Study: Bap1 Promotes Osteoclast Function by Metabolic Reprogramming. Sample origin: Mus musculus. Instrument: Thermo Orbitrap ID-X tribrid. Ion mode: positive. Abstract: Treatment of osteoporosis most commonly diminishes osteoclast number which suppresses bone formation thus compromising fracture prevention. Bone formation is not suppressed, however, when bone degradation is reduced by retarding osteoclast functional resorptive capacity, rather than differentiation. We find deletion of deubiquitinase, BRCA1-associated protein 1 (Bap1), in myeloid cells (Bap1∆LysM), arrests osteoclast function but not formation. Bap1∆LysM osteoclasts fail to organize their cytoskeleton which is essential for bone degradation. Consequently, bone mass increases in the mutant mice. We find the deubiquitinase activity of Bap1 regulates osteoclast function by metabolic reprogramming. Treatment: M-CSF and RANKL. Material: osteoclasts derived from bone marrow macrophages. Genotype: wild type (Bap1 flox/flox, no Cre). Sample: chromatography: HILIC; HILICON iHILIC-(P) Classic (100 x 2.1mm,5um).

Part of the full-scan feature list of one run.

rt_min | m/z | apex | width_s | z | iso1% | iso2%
1.13 | 766.575 | 1.5e6 | 10 | 1 | 48 | -
1.13 | 730.539 | 1.5e6 | 12 | 1 | 50 | -
1.13 | 756.554 | 9.4e5 | 10 | 1 | 44 | -
1.13 | 272.258 | 8.1e5 | 10 | 1 | 17 | -
1.13 | 228.196 | 7.6e5 | 12 | - | - | -
1.13 | 472.277 | 7.5e5 | 17 | - | - | -
1.13 | 746.606 | 6.7e5 | 10 | 1 | 63 | -
1.13 | 772.585 | 6.2e5 | 8 | 1 | 45 | -
1.13 | 754.538 | 6.0e5 | 8 | 1 | 34 | -
1.13 | 295.165 | 5.5e5 | 8 | 1 | 22 | -
1.13 | 796.585 | 5.2e5 | 13 | 1 | 61 | 30
1.13 | 554.288 | 4.6e5 | 7 | 1 | 27 | -
1.13 | 718.575 | 3.9e5 | 8 | 1 | 45 | -
1.13 | 320.164 | 3.8e5 | 15 | - | - | -
1.13 | 804.554 | 3.3e5 | 8 | 1 | 53 | -
1.13 | 774.600 | 3.3e5 | 10 | 1 | 68 | -
1.13 | 819.609 | 3.1e5 | 8 | - | - | -
1.13 | 84.509 | 3.0e5 | 8 | - | - | -
1.13 | 86.952 | 3.0e5 | 7 | - | - | -
1.13 | 692.523 | 2.9e5 | 8 | 1 | 33 | -
1.13 | 820.585 | 2.7e5 | 10 | - | - | -
1.13 | 419.249 | 2.7e5 | 12 | - | - | -
1.16 | 706.538 | 3.2e6 | 10 | 1 | 44 | 8
1.16 | 203.139 | 1.8e6 | 17 | 1 | 9 | -
1.16 | 704.523 | 9.5e5 | 10 | 1 | 32 | -
1.16 | 720.554 | 9.4e5 | 10 | 1 | 33 | -
1.16 | 368.229 | 8.2e5 | 8 | 1 | 18 | -
1.16 | 718.538 | 7.0e5 | 10 | 1 | 48 | -
1.16 | 377.185 | 5.7e5 | 12 | - | - | -
1.16 | 744.554 | 4.9e5 | 13 | 1 | 37 | -
1.16 | 744.591 | 3.9e5 | 10 | 1 | 43 | -
1.16 | 240.181 | 3.8e5 | 7 | - | - | -
1.16 | 678.507 | 3.7e5 | 7 | 1 | 56 | -
1.16 | 415.255 | 3.5e5 | 10 | - | - | -
1.16 | 778.539 | 3.5e5 | 8 | - | - | -
1.16 | 284.207 | 3.4e5 | 8 | - | - | -
1.16 | 352.187 | 3.1e5 | 12 | - | - | -
1.19 | 233.150 | 1.8e6 | 12 | 1 | 12 | -
1.19 | 460.277 | 6.6e5 | 13 | 1 | 28 | -
1.19 | 274.176 | 5.7e5 | 15 | 1 | 22 | -
1.19 | 558.437 | 5.4e5 | 8 | 1 | 31 | -
1.19 | 530.324 | 4.6e5 | 8 | - | - | -
1.19 | 385.245 | 3.4e5 | 18 | - | - | -
1.19 | 267.180 | 3.1e5 | 7 | - | - | -
1.19 | 223.154 | 2.9e5 | 8 | - | - | -
1.19 | 171.149 | 2.8e5 | 7 | - | - | -
1.19 | 314.342 | 2.6e5 | 7 | - | - | -
1.22 | 193.143 | 5.4e6 | 7 | 1 | 9 | -
1.22 | 502.293 | 5.0e6 | 8 | 1 | 25 | 3
1.22 | 703.575 | 1.9e6 | 8 | 1 | 40 | 11
1.22 | 528.309 | 1.5e6 | 8 | 1 | 28 | -
1.22 | 300.192 | 1.3e6 | 8 | 1 | 17 | -
1.22 | 701.559 | 1.2e6 | 8 | 1 | 43 | -
1.22 | 526.293 | 1.0e6 | 10 | 1 | 30 | -
1.22 | 345.213 | 8.5e5 | 12 | 1 | 13 | -
1.22 | 476.307 | 8.4e5 | 7 | - | - | -
1.22 | 430.266 | 6.0e5 | 15 | 1 | 16 | -
1.22 | 520.333 | 6.0e5 | 7 | - | - | -
1.22 | 397.245 | 5.2e5 | 10 | - | - | -
1.22 | 564.359 | 4.9e5 | 7 | - | - | -
1.22 | 442.266 | 4.7e5 | 15 | - | - | -
1.22 | 375.224 | 4.6e5 | 13 | - | - | -
1.22 | 210.170 | 4.0e5 | 7 | - | - | -
1.22 | 146.118 | 4.0e5 | 7 | - | - | -
1.22 | 468.282 | 3.9e5 | 10 | - | - | -
1.22 | 608.386 | 3.4e5 | 7 | - | - | -
1.22 | 650.439 | 3.1e5 | 10 | - | - | -
1.22 | 464.314 | 3.0e5 | 8 | - | - | -
1.22 | 466.329 | 2.8e5 | 12 | - | - | -
1.22 | 598.351 | 2.8e5 | 7 | - | - | -
1.24 | 223.108 | 1.8e6 | 7 | 1 | 11 | -
1.24 | 290.269 | 1.3e6 | 8 | 1 | 21 | -
1.24 | 405.235 | 1.0e6 | 8 | 1 | 19 | -
1.24 | 120.081 | 1.0e6 | 8 | - | - | -
1.24 | 482.324 | 1.0e6 | 8 | 1 | 24 | -
1.24 | 572.335 | 1.0e6 | 7 | 1 | 28 | -
1.24 | 438.298 | 8.8e5 | 7 | - | - | -
1.24 | 432.280 | 7.9e5 | 7 | - | - | -
1.24 | 480.309 | 7.9e5 | 8 | 1 | 25 | -
1.24 | 253.118 | 7.3e5 | 20 | - | - | -
1.24 | 388.254 | 7.0e5 | 7 | - | - | -
1.24 | 117.091 | 5.7e5 | 7 | - | - | -
1.24 | 330.202 | 5.7e5 | 10 | - | - | -
1.24 | 304.187 | 5.5e5 | 12 | - | - | -
1.24 | 237.123 | 5.0e5 | 10 | - | - | -
1.24 | 675.544 | 4.6e5 | 7 | 1 | 39 | -
1.24 | 446.261 | 4.2e5 | 15 | - | - | -
1.24 | 401.240 | 4.2e5 | 15 | - | - | -
1.24 | 524.335 | 4.0e5 | 8 | - | - | -
1.24 | 391.200 | 3.6e5 | 20 | - | - | -
1.24 | 427.255 | 3.5e5 | 8 | - | - | -
1.27 | 426.358 | 1.7e6 | 8 | 1 | 31 | -
1.27 | 300.202 | 1.3e6 | 7 | - | - | -
1.27 | 283.175 | 1.2e6 | 7 | - | - | -
1.27 | 334.295 | 1.0e6 | 7 | - | - | -
1.27 | 428.374 | 8.9e5 | 7 | 1 | 21 | -
1.27 | 416.250 | 5.5e5 | 22 | 1 | 31 | -
1.27 | 344.228 | 5.3e5 | 7 | - | - | -
1.27 | 454.293 | 4.7e5 | 8 | 1 | 33 | -
1.27 | 423.224 | 3.7e5 | 17 | 1 | 18 | -
1.27 | 378.322 | 3.5e5 | 8 | - | - | -
1.27 | 350.171 | 2.8e5 | 12 | - | - | -
1.27 | 501.303 | 2.7e5 | 12 | - | - | -
1.27 | 622.356 | 2.7e5 | 12 | - | - | -
1.30 | 400.342 | 4.4e6 | 8 | 1 | 24 | -
1.30 | 544.340 | 2.0e6 | 8 | 1 | 31 | -
1.30 | 570.356 | 7.5e5 | 7 | 1 | 33 | -
1.30 | 281.150 | 6.6e5 | 10 | - | - | -
1.30 | 510.304 | 6.1e5 | 10 | 1 | 27 | -
1.30 | 568.340 | 5.7e5 | 7 | - | - | -
1.30 | 458.261 | 5.1e5 | 12 | 1 | 22 | -
1.30 | 329.316 | 3.8e5 | 5 | - | - | -
1.30 | 382.197 | 3.4e5 | 13 | - | - | -
1.30 | 156.138 | 3.1e5 | 7 | - | - | -
1.30 | 546.356 | 2.7e5 | 7 | - | - | -
1.33 | 524.371 | 1.6e7 | 8 | 1 | 29 | 4
1.33 | 239.149 | 1.1e7 | 8 | 1 | 10 | -
1.33 | 522.356 | 5.3e6 | 7 | 1 | 24 | -
1.33 | 189.123 | 4.0e6 | 7 | 1 | 6 | -
1.33 | 256.175 | 2.0e6 | 8 | - | - | -
1.33 | 510.356 | 1.2e6 | 8 | 1 | 29 | -
1.33 | 508.376 | 6.8e5 | 8 | 1 | 33 | -
1.33 | 371.229 | 6.3e5 | 18 | 1 | 22 | -
1.33 | 383.229 | 6.1e5 | 10 | - | - | -
1.33 | 480.345 | 4.9e5 | 7 | - | - | -
1.33 | 409.219 | 4.6e5 | 10 | - | - | -
1.33 | 100.076 | 4.0e5 | 7 | - | - | -
1.33 | 398.327 | 3.6e5 | 8 | - | - | -
1.33 | 510.392 | 3.2e5 | 7 | - | - | -
1.35 | 195.123 | 2.5e7 | 5 | 1 | 8 | -
1.35 | 496.340 | 2.5e7 | 7 | 1 | 27 | 4
1.35 | 286.176 | 2.9e6 | 12 | 1 | 15 | -
1.35 | 740.430 | 1.8e6 | 10 | 1 | 42 | -
1.35 | 290.171 | 1.5e6 | 15 | 1 | 13 | -
1.35 | 494.324 | 1.1e6 | 8 | - | - | -
1.35 | 294.145 | 1.0e6 | 10 | - | - | -
1.35 | 301.285 | 1.0e6 | 7 | - | - | -
1.35 | 372.311 | 7.5e5 | 7 | - | - | -
1.35 | 583.266 | 7.3e5 | 7 | - | - | -
1.35 | 212.149 | 6.4e5 | 5 | - | - | -
1.35 | 133.086 | 5.8e5 | 10 | - | - | -
1.35 | 271.075 | 4.9e5 | 7 | - | - | -
1.35 | 413.239 | 4.3e5 | 10 | - | - | -
1.35 | 177.112 | 4.3e5 | 7 | - | - | -
1.35 | 303.145 | 4.0e5 | 12 | - | - | -
1.35 | 330.337 | 3.9e5 | 12 | - | - | -
1.35 | 559.309 | 2.9e5 | 12 | - | - | -
1.35 | 728.393 | 2.6e5 | 10 | - | - | -
1.38 | 362.326 | 3.4e7 | 8 | 1 | 21 | 2
1.38 | 406.353 | 7.7e6 | 8 | 1 | 22 | -
1.38 | 219.134 | 3.8e6 | 12 | 1 | 10 | -
1.38 | 450.379 | 1.7e6 | 8 | 1 | 21 | -
1.38 | 229.155 | 9.3e5 | 10 | 1 | 14 | -
1.38 | 482.360 | 8.8e5 | 8 | - | - | -
1.38 | 316.187 | 5.8e5 | 12 | - | - | -
1.38 | 320.128 | 4.4e5 | 7 | - | - | -
1.38 | 494.405 | 4.1e5 | 7 | - | - | -
1.38 | 86.096 | 3.5e5 | 22 | - | - | -
1.38 | 417.234 | 3.4e5 | 13 | - | - | -
1.38 | 304.133 | 3.3e5 | 8 | - | - | -
1.41 | 280.129 | 1.1e6 | 10 | 1 | 14 | -
1.41 | 302.305 | 7.2e5 | 7 | - | - | -
1.41 | 468.308 | 6.8e5 | 7 | - | - | -
1.41 | 318.311 | 6.1e5 | 7 | - | - | -
1.41 | 555.314 | 5.2e5 | 10 | - | - | -
1.41 | 320.182 | 4.7e5 | 12 | - | - | -
1.41 | 391.219 | 4.4e5 | 8 | 1 | 18 | -
1.41 | 499.287 | 3.9e5 | 8 | - | - | -
1.41 | 343.295 | 3.8e5 | 7 | - | - | -
1.41 | 599.340 | 3.2e5 | 10 | - | - | -
1.41 | 365.182 | 3.0e5 | 10 | - | - | -
1.41 | 138.091 | 2.9e5 | 8 | - | - | -
1.41 | 344.297 | 2.6e5 | 10 | - | - | -
1.44 | 318.300 | 1.3e8 | 8 | 1 | 19 | 2
1.44 | 151.097 | 4.4e6 | 8 | - | - | -
1.44 | 331.198 | 2.1e6 | 10 | 1 | 19 | -
1.44 | 357.213 | 1.5e6 | 8 | 1 | 17 | -
1.44 | 361.208 | 9.4e5 | 10 | 1 | 17 | -
1.44 | 319.299 | 7.6e5 | 7 | - | - | -
1.44 | 173.478 | 7.6e5 | 12 | - | - | -
1.44 | 89.060 | 6.6e5 | 13 | - | - | -
1.44 | 425.214 | 5.9e5 | 8 | - | - | -
1.44 | 517.298 | 5.8e5 | 8 | - | - | -
1.44 | 432.245 | 4.9e5 | 12 | 1 | 32 | -
1.44 | 168.123 | 4.1e5 | 7 | - | - | -
1.44 | 428.250 | 3.5e5 | 15 | - | - | -
1.44 | 409.208 | 2.8e5 | 13 | - | - | -
1.44 | 474.256 | 2.7e5 | 12 | - | - | -
1.44 | 104.071 | 2.6e5 | 7 | - | - | -
1.44 | 182.092 | 2.6e5 | 5 | - | - | -
1.44 | 221.095 | 2.6e5 | 13 | - | - | -
1.47 | 274.274 | 1.4e8 | 8 | 1 | 17 | 1
1.47 | 260.160 | 6.4e6 | 8 | 1 | 12 | -
1.47 | 577.298 | 1.9e6 | 8 | 1 | 36 | -
1.47 | 269.161 | 1.6e6 | 7 | - | - | -
1.47 | 605.293 | 8.4e5 | 8 | 1 | 18 | -
1.47 | 402.235 | 8.0e5 | 10 | 1 | 16 | -
1.47 | 475.276 | 7.3e5 | 5 | - | - | -
1.47 | 454.266 | 6.4e5 | 10 | 1 | 22 | -
1.47 | 444.245 | 6.1e5 | 13 | 1 | 20 | -
